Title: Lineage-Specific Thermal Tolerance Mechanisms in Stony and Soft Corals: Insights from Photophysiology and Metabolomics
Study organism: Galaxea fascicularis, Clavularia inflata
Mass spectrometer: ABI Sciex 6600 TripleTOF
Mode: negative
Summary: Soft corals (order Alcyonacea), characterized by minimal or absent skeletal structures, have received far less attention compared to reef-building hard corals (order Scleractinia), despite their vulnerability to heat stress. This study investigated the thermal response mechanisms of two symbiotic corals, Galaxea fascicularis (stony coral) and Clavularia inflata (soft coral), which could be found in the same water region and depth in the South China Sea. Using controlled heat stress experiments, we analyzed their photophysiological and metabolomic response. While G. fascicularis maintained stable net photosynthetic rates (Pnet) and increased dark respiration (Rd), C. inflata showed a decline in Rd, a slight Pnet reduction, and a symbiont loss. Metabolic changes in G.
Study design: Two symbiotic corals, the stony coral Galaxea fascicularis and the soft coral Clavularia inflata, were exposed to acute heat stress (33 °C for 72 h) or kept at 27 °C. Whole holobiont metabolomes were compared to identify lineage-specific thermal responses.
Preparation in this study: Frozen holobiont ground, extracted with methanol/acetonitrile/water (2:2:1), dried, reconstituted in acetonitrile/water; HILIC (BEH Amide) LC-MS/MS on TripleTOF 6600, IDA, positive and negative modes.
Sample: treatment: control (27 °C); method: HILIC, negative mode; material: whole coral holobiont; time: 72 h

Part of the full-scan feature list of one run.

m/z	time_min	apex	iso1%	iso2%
1085.643	3.86	1.8e4	54	17
1025.624	3.86	1.6e4	47	15
1083.628	3.86	1.1e4	52	-
1023.607	3.86	9.4e3	49	-
643.287	3.86	8.6e3	40	-
645.301	3.86	4.4e3	24	-
613.327	3.86	2.6e3	25	-
679.308	3.87	2.9e3	28	-
628.365	3.88	1.3e4	31	6
510.318	3.88	8.9e3	28	-
555.349	3.88	3.8e3	24	-
687.323	3.88	3.2e3	-	-
200.056	3.88	2.2e3	-	-
508.303	3.89	1.0e4	24	-
413.103	3.89	4.1e3	-	-
681.317	3.89	3.9e3	35	-
757.305	3.90	2.5e3	-	-
597.304	3.91	1.5e4	13	-
236.067	3.91	2.2e3	-	-
548.296	3.92	1.6e4	27	-
586.276	3.92	2.0e3	-	-
828.482	3.94	6.3e3	46	11
482.286	3.94	2.5e3	20	-
989.677	3.95	2.6e3	69	-
571.287	3.96	5.8e3	-	-
240.062	3.96	2.0e3	-	-
332.981	3.97	5.8e3	-	-
274.993	3.97	3.1e3	17	-
711.440	3.97	3.1e3	-	-
705.332	3.98	9.5e3	33	10
588.291	3.98	3.0e3	27	-
401.239	3.99	6.2e3	15	-
703.318	3.99	2.5e3	35	-
765.354	3.99	2.0e3	40	-
215.114	4.00	6.0e3	-	-
151.014	4.00	3.1e3	-	-
712.331	4.01	4.5e3	44	-
333.049	4.02	5.3e3	-	-
259.013	4.03	1.8e4	10	13
268.997	4.03	1.7e4	-	-
241.083	4.03	3.2e3	-	-
334.059	4.03	2.2e3	28	-
488.270	4.04	5.2e3	20	-
699.193	4.04	3.9e3	56	30
639.172	4.04	3.7e3	61	30
231.121	4.04	2.9e3	-	-
424.119	4.04	2.9e3	-	-
421.208	4.04	2.7e3	-	-
124.984	4.04	2.0e3	-	-
472.276	4.04	1.9e3	-	-
657.356	4.06	1.1e4	-	-
594.360	4.06	8.8e3	24	-
604.288	4.06	5.2e3	29	-
60.993	4.06	1.9e3	-	-
76.970	4.07	3.8e3	-	-
283.078	4.08	1.1e4	-	-
337.905	4.08	3.8e3	-	-
194.905	4.08	3.3e3	-	-
248.188	4.08	2.0e3	-	-
256.059	4.09	5.4e3	-	-
249.975	4.12	1.6e4	-	-
220.082	4.12	1.9e3	-	-
258.056	4.12	1.9e3	-	-
236.992	4.20	8.3e3	-	-
282.083	4.21	2.4e3	-	-
284.173	4.22	3.1e4	17	-
344.193	4.22	8.1e3	20	-
332.146	4.22	4.3e3	12	-
283.028	4.22	3.4e3	-	-
713.305	4.22	2.0e3	-	-
318.999	4.26	2.8e3	-	-
462.232	4.26	2.7e3	23	-
374.992	4.27	2.3e4	-	-
317.003	4.27	1.0e4	-	-
138.019	4.27	3.8e3	-	-
274.993	4.27	3.1e3	17	-
359.014	4.28	3.7e4	26	21
343.036	4.28	1.6e4	36	34
301.026	4.28	8.4e3	34	34
299.005	4.28	2.8e3	-	-
259.014	4.28	2.7e3	15	-
501.024	4.28	2.7e3	45	-
372.176	4.29	8.8e3	19	-
595.344	4.29	2.3e3	29	-
332.981	4.30	6.0e3	9	-
430.087	4.30	4.2e3	30	17
517.002	4.30	3.6e3	-	-
446.064	4.30	3.5e3	-	-
212.085	4.30	3.3e3	-	-
318.005	4.30	2.0e3	-	-
174.992	4.31	1.8e4	5	2
288.076	4.31	1.7e4	15	-
272.098	4.31	1.4e4	26	19
159.014	4.31	6.8e3	15	15
246.065	4.31	4.1e3	-	-
375.994	4.31	3.3e3	-	-
168.033	4.31	2.2e3	-	-
237.993	4.31	1.9e3	-	-
378.991	4.31	1.9e3	-	-
218.103	4.33	2.7e4	14	3
